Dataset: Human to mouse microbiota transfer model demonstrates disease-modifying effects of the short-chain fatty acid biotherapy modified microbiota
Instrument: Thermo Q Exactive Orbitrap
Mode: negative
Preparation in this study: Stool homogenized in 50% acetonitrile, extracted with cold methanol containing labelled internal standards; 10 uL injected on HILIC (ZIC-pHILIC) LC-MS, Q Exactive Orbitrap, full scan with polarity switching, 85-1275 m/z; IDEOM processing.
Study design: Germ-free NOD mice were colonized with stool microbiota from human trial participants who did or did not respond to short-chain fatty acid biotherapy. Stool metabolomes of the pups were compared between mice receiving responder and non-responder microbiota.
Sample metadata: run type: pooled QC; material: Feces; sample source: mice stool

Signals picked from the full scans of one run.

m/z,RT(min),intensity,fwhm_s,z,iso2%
403.269,4.18,7.9e6,19,1,-
279.258,4.18,5.7e6,12,-,-
488.345,4.21,8.4e6,42,-,-
297.171,4.21,3.5e6,9,-,-
649.344,4.23,5.1e6,30,-,-
438.262,4.24,3.9e7,42,-,-
439.265,4.29,1.1e7,41,-,-
579.263,4.29,3.3e6,22,-,-
267.133,4.32,3.3e6,15,-,-
392.288,4.35,7.3e6,32,-,-
424.246,4.36,1.0e7,34,-,-
455.352,4.36,7.5e6,59,-,-
473.362,4.38,1.6e7,40,-,-
279.283,4.39,3.7e6,19,-,-
471.347,4.41,8.8e6,53,-,-
243.171,4.41,7.2e6,13,-,-
322.243,4.41,3.8e6,23,-,-
263.130,4.41,3.7e6,49,-,-
410.228,4.41,3.3e6,31,-,-
489.356,4.42,6.1e6,24,-,-
295.657,4.42,3.8e6,32,-,-
393.227,4.44,4.6e6,42,-,-
279.293,4.45,6.1e6,8,-,-
239.128,4.45,4.7e6,9,-,-
281.197,4.45,3.7e6,11,-,-
279.258,4.45,3.7e6,5,-,-
281.308,4.45,3.3e6,11,-,-
453.282,4.47,6.6e6,34,-,-
503.336,4.48,7.1e6,61,-,-
294.148,4.48,3.3e6,17,-,-
241.087,4.50,5.0e6,23,-,-
458.371,4.51,1.1e7,48,-,-
474.366,4.51,6.8e6,26,-,-
290.136,4.56,4.5e7,54,-,-
457.368,4.56,3.0e7,54,-,-
251.056,4.56,6.3e6,7,-,-
512.268,4.56,6.0e6,47,-,-
487.342,4.59,2.5e7,42,-,-
391.285,4.59,2.3e7,35,-,-
295.155,4.59,9.1e6,33,-,-
581.278,4.59,5.5e6,54,-,-
591.317,4.59,3.6e6,28,-,-
514.283,4.60,8.2e7,52,1,9
182.046,4.60,5.0e6,5,-,-
129.055,4.62,3.5e6,8,-,-
112.985,4.63,1.4e7,6,-,-
229.155,4.63,6.6e6,8,-,-
296.163,4.63,4.3e6,24,-,-
619.297,4.65,3.2e6,16,-,-
409.222,4.66,9.3e6,13,-,-
194.078,4.66,5.6e6,7,-,-
187.088,4.66,4.8e6,19,-,-
227.129,4.66,4.8e6,5,-,-
491.286,4.66,4.5e6,5,-,-
471.241,4.66,3.5e6,7,-,-
263.629,4.66,3.4e6,8,-,-
347.243,4.66,3.3e6,8,-,-
407.280,4.68,1.7e8,12,1,4
249.149,4.68,6.4e7,13,2,-
343.212,4.68,4.6e7,6,1,-
196.094,4.68,2.6e7,6,2,-
499.306,4.68,1.6e7,29,1,-
393.195,4.68,1.3e7,7,1,-
234.109,4.68,1.1e7,5,2,-
637.308,4.68,1.1e7,5,1,-
210.126,4.68,1.1e7,5,2,-
327.217,4.68,7.8e6,12,1,-
423.275,4.68,7.8e6,7,1,-
359.207,4.68,7.4e6,5,-,-
427.233,4.68,7.1e6,7,-,-
164.113,4.68,5.9e6,5,-,-
273.170,4.68,5.3e6,7,-,-
530.279,4.68,5.2e6,9,-,-
458.276,4.68,5.0e6,5,-,-
411.238,4.68,4.9e6,13,-,-
341.197,4.68,4.3e6,7,-,-
264.138,4.68,4.1e6,7,-,-
186.081,4.68,4.1e6,6,-,-
391.178,4.68,4.0e6,8,-,-
383.207,4.68,3.6e6,12,-,-
425.218,4.68,3.5e6,6,-,-
225.113,4.68,3.5e6,6,-,-
385.223,4.68,3.5e6,8,-,-
300.140,4.68,3.4e6,7,-,-
301.202,4.68,3.1e6,7,-,-
387.238,4.68,3.1e6,16,-,-
283.146,4.69,3.6e8,7,2,-
567.299,4.69,5.7e7,7,1,10
250.157,4.69,4.8e7,6,2,-
257.147,4.69,3.6e7,5,2,-
501.321,4.69,2.2e7,20,1,-
296.617,4.69,2.0e7,11,-,-
345.228,4.69,1.5e7,7,1,-
291.144,4.69,1.4e7,10,2,-
235.117,4.69,1.2e7,5,2,-
305.125,4.69,1.1e7,8,2,-
204.091,4.69,8.0e6,6,2,-
409.191,4.69,7.5e6,6,1,-
273.135,4.69,5.6e6,7,2,-
195.085,4.69,5.5e6,5,2,-
421.259,4.69,4.7e6,7,-,-
377.197,4.69,4.0e6,10,-,-
203.084,4.69,3.6e6,5,-,-
402.196,4.69,3.4e6,5,-,-
288.619,4.69,3.2e6,16,-,-
242.107,4.71,1.3e7,7,2,-
172.111,4.71,8.8e6,6,2,-
295.609,4.71,6.9e6,8,2,-
258.656,4.71,5.2e6,5,-,-
547.277,4.71,4.2e6,6,-,-
243.616,4.71,3.6e6,7,-,-
389.164,4.71,3.3e6,8,-,-
257.082,4.80,5.0e6,20,-,-
405.264,4.98,1.5e7,13,1,-
277.156,4.98,3.9e6,13,-,-
298.133,4.98,3.6e6,11,-,-
257.147,5.00,2.2e7,9,2,-
305.125,5.00,1.9e7,7,2,-
255.124,5.00,1.5e7,9,1,-
243.171,5.00,1.3e7,7,1,-
253.108,5.00,1.1e7,8,1,-
238.108,5.00,9.5e6,10,1,-
235.117,5.00,8.8e6,7,2,-
248.093,5.00,7.2e6,9,1,-
409.189,5.00,4.7e6,8,-,-
291.645,5.00,4.3e6,11,-,-
357.167,5.00,3.8e6,6,-,-
272.093,5.00,3.6e6,8,-,-
425.289,5.00,3.1e6,7,-,-
407.280,5.01,3.7e8,7,1,5
250.157,5.01,4.5e7,7,2,-
171.102,5.01,2.3e7,6,-,-
242.107,5.01,2.1e7,7,2,-
196.094,5.01,1.6e7,6,2,-
637.308,5.01,1.3e7,6,1,13
377.197,5.01,6.4e6,8,1,-
421.259,5.01,5.4e6,7,-,-
195.086,5.01,5.3e6,6,2,-
330.203,5.01,4.8e6,7,-,-
211.134,5.01,4.7e6,7,-,-
485.220,5.01,4.3e6,6,1,-
458.276,5.01,3.8e6,6,-,-
391.179,5.01,3.7e6,7,-,-
365.233,5.01,3.6e6,7,-,-
379.211,5.01,3.5e6,8,-,-
347.244,5.01,3.3e6,6,-,-
324.157,5.01,3.2e6,8,-,-
267.160,5.01,3.2e6,8,-,-
263.140,5.01,3.1e6,6,-,-
491.286,5.01,3.1e6,6,1,-
519.330,5.01,3.1e6,13,-,-
296.617,5.03,8.1e7,8,2,-
343.212,5.03,5.3e7,6,1,-
258.155,5.03,3.0e7,8,2,-
345.228,5.03,2.2e7,6,1,-
423.275,5.03,1.7e7,8,1,-
295.609,5.03,1.3e7,6,2,-
359.207,5.03,1.3e7,7,1,-
229.155,5.03,1.1e7,9,-,-
172.111,5.03,9.6e6,8,2,-
530.279,5.03,9.5e6,8,1,-
194.078,5.03,8.9e6,6,2,-
297.616,5.03,8.7e6,8,2,-
239.129,5.03,8.7e6,7,-,-
210.126,5.03,8.3e6,7,2,-
273.171,5.03,7.5e6,7,-,-
427.234,5.03,7.5e6,7,1,-
273.135,5.03,6.7e6,7,2,-
225.114,5.03,6.1e6,7,-,-
204.091,5.03,5.7e6,9,2,-
349.140,5.03,5.5e6,8,-,-
341.196,5.03,5.0e6,7,1,-
389.164,5.03,4.9e6,7,1,-
540.256,5.03,4.8e6,9,1,-
300.193,5.03,4.6e6,7,-,-
383.208,5.03,4.5e6,6,-,-
385.223,5.03,4.2e6,7,-,-
301.202,5.03,4.2e6,7,-,-
367.212,5.03,4.0e6,7,-,-
411.238,5.03,3.9e6,7,1,-
271.155,5.03,3.7e6,10,-,-
425.218,5.03,3.4e6,8,1,-
393.167,5.03,3.4e6,10,-,-
389.192,5.03,3.4e6,11,-,-
243.115,5.04,3.5e7,12,2,-
594.241,5.04,5.3e6,12,1,-
317.197,5.04,4.1e6,8,-,-
357.191,5.04,3.8e6,9,1,-
361.223,5.06,1.2e7,9,1,-
517.317,5.06,9.6e6,20,1,-
227.129,5.06,9.0e6,63,1,-
295.130,5.06,6.4e6,12,-,-
203.129,5.06,5.5e6,9,-,-
547.277,5.06,3.6e6,6,-,-
423.176,5.06,3.4e6,10,1,-
401.218,5.06,3.3e6,8,-,-
487.236,5.07,8.6e6,16,1,18
251.056,5.15,7.9e6,24,1,-
285.170,5.18,2.6e7,19,1,-
229.144,5.19,4.0e6,22,-,-
